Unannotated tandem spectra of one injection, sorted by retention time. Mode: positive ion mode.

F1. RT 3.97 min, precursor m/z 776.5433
184.0726, 16; 185.0760, 1; 339.2891, 1; 496.3480, 1; 591.4904, 1; 599.4720, 1; 615.4994, 1; 617.5007, 9; 635.4716, 4; 635.5153, 2; 740.5276, 2; 744.5103, 1; 758.5341, 30; 758.6071, 1; 776.5446, 100

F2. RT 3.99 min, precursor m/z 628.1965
73.0481, 3; 207.0328, 5; 223.0634, 24; 241.0755, 4; 266.9995, 18; 268.9805, 2; 281.0525, 21; 285.0124, 3; 297.0829, 11; 341.0191, 18; 355.0702, 96; 371.1023, 100; 429.0877, 15; 445.1215, 24; 577.1356, 2; 593.1602, 7; 611.1790, 5; 628.1962, 49

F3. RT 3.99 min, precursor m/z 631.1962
223.0628, 20; 224.0641, 18; 225.0607, 19; 269.9931, 15; 282.0509, 15; 283.0545, 19; 342.0109, 17; 356.0808, 42; 357.0683, 49; 358.0695, 42; 372.1054, 59; 373.1002, 61; 374.0993, 51; 431.0829, 16; 432.0861, 20; 448.1161, 19; 596.1586, 14; 631.2022, 100

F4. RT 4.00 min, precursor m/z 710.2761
83.0870, 2; 100.1118, 17; 133.0852, 2; 135.0659, 1; 353.2169, 1; 412.0515, 1; 516.2465, 1; 537.0160, 1; 569.4619, 1; 599.0294, 1; 615.0752, 2; 623.4833, 3; 701.4220, 3; 710.2736, 100

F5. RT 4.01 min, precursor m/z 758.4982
184.0730, 21; 339.2903, 8; 393.3012, 4; 462.2950, 2; 581.4586, 12; 599.4673, 40; 617.4797, 5; 722.4766, 15; 740.5005, 100

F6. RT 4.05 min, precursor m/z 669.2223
59.0617, 20; 195.0367, 1; 278.9154, 2; 279.0935, 52; 355.8808, 3; 371.0559, 3; 413.2589, 11; 440.9778, 3; 549.3428, 4; 565.2164, 2; 568.2823, 2; 583.3221, 2; 583.3647, 2; 609.2963, 10; 617.9893, 7; 635.0126, 3; 651.4095, 3; 669.2244, 100

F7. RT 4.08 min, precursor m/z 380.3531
71.0872, 1; 149.0276, 12; 150.0281, 4; 195.1256, 9; 251.0446, 7; 259.9553, 3; 260.9529, 3; 280.1046, 5; 286.9737, 4; 352.3051, 12; 363.3025, 18; 380.3529, 100

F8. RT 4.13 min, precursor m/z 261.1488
98.9757, 100; 99.9825, 38; 117.9900, 6; 140.0015, 37; 141.0107, 31; 149.0301, 11; 159.0295, 7; 159.9956, 13; 160.0087, 8; 160.0355, 8; 201.0263, 5; 201.0353, 8; 201.0603, 5; 220.0620, 11; 244.1131, 9

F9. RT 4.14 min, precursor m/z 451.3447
59.0627, 100; 60.0657, 20; 149.0224, 2; 451.3430, 95

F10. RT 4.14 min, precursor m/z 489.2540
56.9656, 4; 160.9900, 16; 167.0747, 2; 169.0937, 6; 204.9809, 34; 222.9875, 4; 222.9960, 13; 237.0820, 9; 264.9961, 3; 273.1194, 11; 291.1253, 5; 291.1370, 4; 317.1063, 81; 335.1152, 44; 377.1267, 17; 489.2524, 100

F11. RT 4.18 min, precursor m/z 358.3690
60.0473, 4; 67.0568, 1; 95.0852, 2; 152.0617, 2; 165.0689, 2; 196.9184, 2; 228.0914, 1; 229.0436, 2; 247.0502, 1; 256.9663, 6; 296.3336, 1; 310.3469, 12; 312.3304, 1; 322.3444, 5; 340.3581, 49; 341.0946, 45; 341.1786, 1; 358.3692, 100

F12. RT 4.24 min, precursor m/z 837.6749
447.3923, 100; 837.6678, 13

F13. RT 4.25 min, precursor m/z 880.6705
100.1129, 13; 490.3893, 100; 697.5024, 4; 821.4943, 7

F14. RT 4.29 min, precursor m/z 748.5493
184.0734, 24; 607.4730, 1; 730.5375, 18; 746.1586, 1; 748.5484, 100

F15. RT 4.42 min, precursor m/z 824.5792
184.0732, 15; 547.4741, 2; 641.4788, 1; 665.5157, 2; 683.5131, 1; 765.4733, 3; 788.5278, 1; 806.5673, 41; 824.5757, 100

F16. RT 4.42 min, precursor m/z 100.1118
53.0409, 4; 55.0573, 100; 83.0876, 64; 100.1146, 50

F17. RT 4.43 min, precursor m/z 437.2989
59.0617, 16; 100.1130, 4; 109.1027, 3; 149.0196, 4; 149.0307, 5; 256.9628, 13; 256.9766, 8; 279.1636, 3; 317.0073, 3; 377.0626, 5; 377.2728, 100; 378.2657, 5; 378.2808, 9; 392.2890, 8; 395.2824, 13; 395.2969, 3; 419.3738, 4; 420.3224, 6

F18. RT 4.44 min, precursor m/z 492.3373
83.0835, 5; 100.1114, 22; 116.9712, 14; 195.0370, 29; 271.0532, 6; 298.3117, 100; 298.3383, 12; 307.1219, 10; 363.1720, 42; 383.0194, 11; 393.2723, 7; 411.1056, 7; 419.2289, 22; 457.1743, 6; 475.1843, 8; 475.2704, 12; 475.2962, 34; 492.3408, 96

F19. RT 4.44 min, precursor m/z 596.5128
100.1167, 4; 133.0879, 7; 177.1084, 6; 195.0367, 8; 196.0356, 1; 217.0206, 4; 281.2456, 2; 327.1991, 4; 341.3414, 8; 401.1940, 8; 402.1982, 28; 402.3702, 5; 425.4144, 4; 536.2516, 1; 536.2808, 8; 579.4541, 4; 579.4776, 29; 596.5049, 100

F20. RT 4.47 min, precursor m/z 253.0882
59.0628, 48; 88.9368, 3; 114.9522, 3; 116.9682, 74; 134.9789, 6; 152.9904, 2; 195.0360, 100; 253.0905, 10

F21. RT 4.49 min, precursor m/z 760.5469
184.0723, 51; 339.2924, 3; 341.3036, 2; 519.3905, 2; 583.4717, 5; 601.4846, 30; 619.4901, 7; 724.5024, 4; 742.5339, 100; 758.0975, 2

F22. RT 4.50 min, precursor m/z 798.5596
184.0733, 14; 299.2623, 1; 339.2893, 2; 393.3004, 1; 615.4951, 2; 639.5000, 18; 657.5041, 4; 739.4782, 3; 762.5038, 1; 780.5457, 49; 798.5537, 100

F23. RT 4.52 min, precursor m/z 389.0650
116.9681, 31; 134.9785, 4; 195.0362, 100; 371.0555, 19; 389.0655, 5

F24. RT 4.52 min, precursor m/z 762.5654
184.0724, 20; 195.0340, 1; 311.2556, 3; 337.2730, 4; 339.2899, 1; 360.3259, 5; 425.3378, 3; 425.4123, 2; 585.4696, 1; 603.4933, 3; 621.4886, 9; 621.5347, 1; 726.4916, 1; 726.5118, 2; 744.5485, 32; 745.5094, 1; 760.1518, 1; 762.5621, 100

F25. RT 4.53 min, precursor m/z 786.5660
125.0003, 1; 184.0733, 19; 311.2576, 1; 339.2936, 1; 449.3367, 1; 517.3867, 1; 601.5142, 2; 627.4993, 6; 640.3973, 1; 645.5081, 2; 645.5483, 1; 668.4216, 1; 727.4732, 1; 750.4987, 1; 750.5258, 1; 768.5486, 31; 769.5033, 1; 786.5632, 100

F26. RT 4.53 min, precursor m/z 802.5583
184.0727, 11; 339.2880, 1; 341.3146, 1; 617.5032, 2; 625.5178, 1; 643.4669, 1; 643.5042, 3; 643.5301, 8; 661.4868, 3; 661.5123, 3; 741.4331, 1; 766.5258, 3; 766.5601, 2; 782.5665, 1; 784.4805, 2; 784.5576, 30; 799.9968, 1; 802.5607, 100

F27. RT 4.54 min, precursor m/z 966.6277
259.1682, 18; 385.2736, 1; 503.1945, 2; 635.2890, 1; 637.4137, 2; 772.5483, 12; 796.5433, 3; 803.4617, 2; 819.4736, 2; 859.5302, 2; 897.6008, 1; 906.4438, 4; 906.4874, 7; 915.6071, 1; 931.5609, 1; 931.6012, 2; 963.5983, 3; 966.6298, 100

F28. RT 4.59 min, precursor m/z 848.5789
184.0732, 24; 571.4720, 2; 830.5667, 97; 848.5775, 100

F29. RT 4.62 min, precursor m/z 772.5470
184.0736, 19; 313.2771, 1; 589.4849, 1; 613.4855, 4; 631.4928, 2; 754.5387, 14; 772.5497, 100

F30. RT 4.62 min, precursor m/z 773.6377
125.0009, 4; 184.0730, 100; 185.0759, 13; 376.2864, 7; 394.3045, 5; 419.3081, 8; 436.3113, 74; 596.4711, 4; 613.4951, 5; 614.4955, 13; 632.5016, 14; 737.4901, 4; 755.5450, 75

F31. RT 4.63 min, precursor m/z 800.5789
184.0734, 26; 641.5135, 11; 659.5206, 2; 764.5215, 3; 782.5689, 100; 800.5736, 82

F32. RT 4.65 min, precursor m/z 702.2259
149.0447, 4; 207.0327, 7; 223.0639, 23; 266.9993, 23; 281.0504, 30; 285.0106, 3; 297.0839, 17; 315.0950, 5; 341.0178, 43; 355.0704, 100; 371.1021, 86; 429.0890, 70; 445.1206, 58; 463.1343, 3; 503.1142, 4; 519.1373, 8; 667.1797, 20; 685.1953, 3

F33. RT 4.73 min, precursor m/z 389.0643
116.9682, 34; 134.9788, 5; 195.0363, 100; 371.0543, 20; 389.0662, 5

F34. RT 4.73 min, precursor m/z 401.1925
59.0624, 3; 207.1546, 1; 280.9261, 1; 289.0708, 11; 296.9489, 2; 296.9689, 1; 340.9797, 1; 341.0870, 6; 350.2432, 2; 365.3134, 2; 383.3229, 4; 401.1938, 100

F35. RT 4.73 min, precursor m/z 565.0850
116.9683, 3; 195.0366, 26; 268.9489, 4; 310.9977, 4; 329.0071, 12; 371.0543, 100; 565.0817, 8

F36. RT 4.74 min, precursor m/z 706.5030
184.0734, 9; 237.2176, 2; 311.2597, 37; 313.2693, 5; 339.2884, 17; 359.0642, 2; 372.1101, 2; 373.1031, 5; 375.0999, 3; 431.0845, 2; 452.2730, 7; 547.4735, 12; 547.4917, 2; 565.4760, 3; 565.5031, 2; 671.1633, 3; 688.4875, 6; 706.5032, 100

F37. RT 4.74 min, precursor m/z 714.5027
184.0688, 4; 195.0378, 1; 293.1731, 2; 339.2926, 7; 365.2770, 1; 367.2828, 9; 547.0173, 1; 573.4511, 35; 573.4832, 15; 573.5079, 3; 580.4468, 3; 594.3099, 1; 714.4955, 100

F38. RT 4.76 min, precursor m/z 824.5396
184.0736, 22; 325.2735, 7; 385.2718, 5; 641.5092, 12; 665.5117, 3; 765.5007, 15; 806.5694, 100; 807.5128, 3

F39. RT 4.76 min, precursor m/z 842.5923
184.0739, 14; 659.4938, 1; 683.5254, 1; 700.4520, 3; 782.4963, 1; 782.5709, 1; 783.4590, 1; 784.5317, 1; 806.5250, 1; 824.5778, 11; 839.8828, 1; 842.5870, 100

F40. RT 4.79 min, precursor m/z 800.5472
184.0733, 28; 641.5131, 17; 659.5239, 4; 764.5190, 3; 782.5671, 100

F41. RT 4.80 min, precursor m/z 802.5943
184.0736, 21; 643.5286, 4; 661.4833, 1; 784.5215, 1; 784.5842, 43; 800.0125, 1; 802.5944, 100

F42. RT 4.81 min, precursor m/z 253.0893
59.0629, 45; 88.9372, 2; 114.9524, 3; 116.9684, 76; 134.9789, 7; 152.9893, 4; 195.0368, 100; 253.0921, 8

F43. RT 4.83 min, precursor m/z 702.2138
207.0323, 4; 223.0627, 16; 266.9987, 13; 281.0499, 22; 297.0818, 9; 299.0642, 2; 315.0921, 3; 341.0173, 29; 355.0692, 74; 359.0335, 3; 371.1015, 62; 429.0887, 46; 445.1206, 44; 519.1290, 3; 561.4443, 2; 651.1544, 3; 667.1769, 15; 702.2109, 100

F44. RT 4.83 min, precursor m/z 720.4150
83.0849, 1; 100.1136, 8; 124.9970, 1; 184.0738, 12; 535.4636, 1; 561.4930, 1; 579.4991, 1; 621.3121, 5; 702.5721, 1; 718.1307, 3; 718.2943, 1; 720.4133, 100

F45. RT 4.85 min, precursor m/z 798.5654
184.0734, 11; 339.2913, 2; 393.2975, 1; 437.3271, 1; 544.3418, 1; 615.4948, 6; 621.4891, 1; 639.4923, 9; 657.5078, 3; 739.4881, 9; 762.5135, 1; 780.5430, 26; 796.0142, 1; 798.5595, 100

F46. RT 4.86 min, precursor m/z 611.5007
59.0627, 9; 195.0326, 5; 247.2452, 3; 248.2436, 4; 265.2502, 2; 266.2568, 3; 297.2809, 33; 298.2824, 26; 314.3049, 100; 315.3076, 96; 355.0751, 5; 356.0878, 7; 417.2033, 7; 435.7154, 5; 481.3752, 4; 535.4933, 9; 553.5140, 20

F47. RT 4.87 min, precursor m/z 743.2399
59.0626, 16; 119.0886, 3; 184.0730, 4; 339.2906, 8; 340.2880, 9; 560.5005, 10; 583.4553, 2; 583.4894, 7; 584.4727, 67; 602.4800, 19; 602.5168, 13; 683.4918, 7; 684.4778, 5; 724.5076, 2; 725.4450, 11; 725.4905, 71; 741.1270, 3; 743.2432, 100

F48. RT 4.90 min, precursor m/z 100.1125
53.0412, 3; 55.0573, 100; 83.0877, 72; 100.1146, 51

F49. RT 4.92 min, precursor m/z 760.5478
184.0729, 43; 339.2914, 2; 341.3005, 2; 601.5186, 100; 619.5191, 8; 702.5029, 8; 742.5363, 78

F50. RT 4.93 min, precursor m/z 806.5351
184.0750, 5; 267.2109, 1; 339.2917, 2; 621.4888, 1; 623.4495, 2; 647.5026, 24; 665.5120, 21; 745.4899, 1; 746.4312, 1; 747.4810, 1; 748.5113, 1; 748.5526, 9; 763.5093, 1; 788.5199, 40; 788.5867, 1; 806.5289, 100

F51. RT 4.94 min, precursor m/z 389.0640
116.9678, 29; 134.9785, 4; 152.9881, 2; 195.0360, 100; 371.0541, 19; 389.0657, 6

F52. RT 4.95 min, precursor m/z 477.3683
59.0630, 44; 193.2158, 3; 195.0394, 5; 266.1891, 2; 399.3585, 4; 477.3649, 100

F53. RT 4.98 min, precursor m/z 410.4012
149.0217, 42; 150.0247, 3; 167.0342, 3; 184.0737, 11; 239.1526, 3; 261.1566, 2; 279.1603, 8; 362.3704, 13; 374.3816, 10; 380.4078, 3; 392.3884, 100; 393.2299, 15; 393.3075, 2; 393.3640, 4; 410.4007, 35

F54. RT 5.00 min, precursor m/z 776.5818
124.9996, 1; 184.0732, 23; 185.0759, 1; 758.5684, 15; 774.0895, 1; 776.5754, 100

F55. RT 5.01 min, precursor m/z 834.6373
184.0727, 14; 615.4957, 3; 651.5016, 3; 758.5674, 8; 775.4788, 3; 776.5775, 100; 816.5597, 4

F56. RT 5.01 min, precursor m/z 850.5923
184.0721, 9; 313.2752, 6; 351.2885, 4; 508.4734, 7; 526.4825, 2; 573.4855, 100; 667.5276, 4; 790.4683, 2; 832.5851, 38; 833.5087, 13

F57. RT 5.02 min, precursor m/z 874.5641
184.0742, 8; 375.2911, 36; 382.1725, 2; 385.2738, 36; 511.2849, 2; 518.1619, 5; 575.5078, 2; 775.5766, 4; 798.5870, 5; 815.5309, 3; 816.5790, 11; 821.4904, 3; 839.5034, 2; 839.5178, 6; 856.5712, 4; 856.5967, 7; 857.5341, 16; 874.5669, 100

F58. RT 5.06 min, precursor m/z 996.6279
184.0724, 9; 492.4857, 3; 641.5006, 2; 784.5777, 38; 801.5682, 3; 802.5001, 2; 802.5917, 100; 803.2319, 3; 892.5126, 2; 978.6404, 4; 996.6290, 40

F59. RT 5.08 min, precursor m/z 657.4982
59.0615, 4; 116.9664, 1; 116.9833, 1; 195.0354, 22; 205.1738, 1; 339.2822, 2; 392.3502, 2; 469.3760, 12; 469.3988, 2; 581.4292, 1; 581.4457, 3; 581.4684, 2; 599.4261, 4; 599.4631, 9; 657.4953, 100

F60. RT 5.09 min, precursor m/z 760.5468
184.0726, 22; 601.5198, 93; 619.5225, 6; 702.5139, 6; 742.5394, 99; 760.5530, 100

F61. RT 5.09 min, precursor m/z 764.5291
184.0732, 15; 185.0778, 2; 311.2579, 46; 313.2765, 5; 337.2739, 6; 339.2893, 63; 341.3162, 2; 575.4946, 4; 579.5253, 2; 623.4986, 42; 711.4961, 6; 721.4365, 4; 729.5073, 10; 746.5104, 6; 746.5693, 3; 747.5085, 24; 762.1216, 2; 764.5209, 100

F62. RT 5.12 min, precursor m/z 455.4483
198.1853, 4; 199.1864, 8; 200.1898, 4; 226.2156, 6; 227.2219, 14; 228.2231, 6; 244.2443, 4; 254.2555, 6; 255.2502, 14; 256.2511, 7; 272.2779, 3; 282.2795, 4; 283.2845, 14; 284.2838, 10; 300.3073, 3; 397.3275, 8; 437.4297, 5; 455.4468, 100

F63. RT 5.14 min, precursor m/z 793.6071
184.0733, 12; 195.0361, 1; 340.2920, 1; 453.4475, 1; 469.3745, 1; 581.4287, 1; 592.5347, 1; 716.5116, 1; 716.5360, 1; 733.4730, 1; 734.4663, 2; 734.5253, 1; 735.5450, 1; 775.5067, 1; 775.5519, 1; 775.5967, 5; 776.5511, 1; 793.5995, 100

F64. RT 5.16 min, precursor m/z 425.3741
59.0622, 9; 121.0983, 11; 135.1184, 18; 149.0164, 19; 189.1651, 8; 191.1773, 16; 195.0338, 8; 217.2014, 6; 231.2055, 18; 240.0993, 21; 240.1398, 12; 241.1024, 6; 243.2438, 12; 293.1855, 10; 295.1945, 35; 366.3702, 7; 395.2669, 49; 425.3752, 100

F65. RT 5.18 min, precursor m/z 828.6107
184.0735, 24; 810.5986, 100; 828.6086, 88

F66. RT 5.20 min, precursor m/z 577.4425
116.9718, 1; 152.9824, 1; 195.0365, 17; 265.1766, 1; 267.1942, 1; 267.2075, 1; 311.2585, 1; 313.2775, 1; 542.4447, 1; 577.4415, 100

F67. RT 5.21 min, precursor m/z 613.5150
59.0633, 24; 116.9657, 4; 151.1515, 1; 195.0358, 29; 311.2610, 3; 419.3507, 6; 560.4672, 4; 578.5074, 6; 611.5091, 3; 613.5128, 100

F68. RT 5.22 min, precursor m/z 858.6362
184.0735, 14; 773.5145, 2; 782.5688, 28; 798.5143, 3; 800.5792, 100

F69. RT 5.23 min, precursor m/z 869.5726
184.0731, 22; 675.5433, 100; 869.5747, 21

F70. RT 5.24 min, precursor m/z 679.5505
87.1029, 1; 124.9982, 2; 184.0723, 40; 185.0787, 14; 186.0776, 15; 187.0826, 7; 188.0822, 1; 580.5059, 1; 580.5314, 2; 661.5475, 1; 679.5492, 100

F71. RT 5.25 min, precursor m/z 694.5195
184.0748, 6; 185.0726, 1; 264.2678, 1; 280.2614, 3; 357.2563, 2; 419.2445, 1; 448.7881, 4; 474.4676, 7; 492.4704, 7; 579.5360, 16; 624.4155, 3; 635.4424, 1; 636.4977, 1; 654.4264, 4; 659.5109, 1; 664.8558, 1; 664.9788, 8; 694.5195, 100

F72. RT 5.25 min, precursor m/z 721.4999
125.0009, 8; 184.0737, 68; 185.0772, 7; 311.2555, 9; 313.2731, 4; 325.2586, 5; 467.3601, 34; 497.3432, 6; 538.4819, 8; 549.4581, 6; 549.4896, 100; 580.4345, 2; 617.4135, 4; 663.5129, 4; 663.5337, 7; 703.5820, 4

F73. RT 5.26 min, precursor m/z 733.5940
184.0738, 34; 592.5021, 5; 675.5444, 100

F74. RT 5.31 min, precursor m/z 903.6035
339.2901, 3; 340.2932, 3; 625.5182, 19; 626.5225, 100; 886.5500, 20

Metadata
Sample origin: Homo sapiens
Method: positive mode QTOF
Material: cultured liver cells
Strain: Huh-7
Project: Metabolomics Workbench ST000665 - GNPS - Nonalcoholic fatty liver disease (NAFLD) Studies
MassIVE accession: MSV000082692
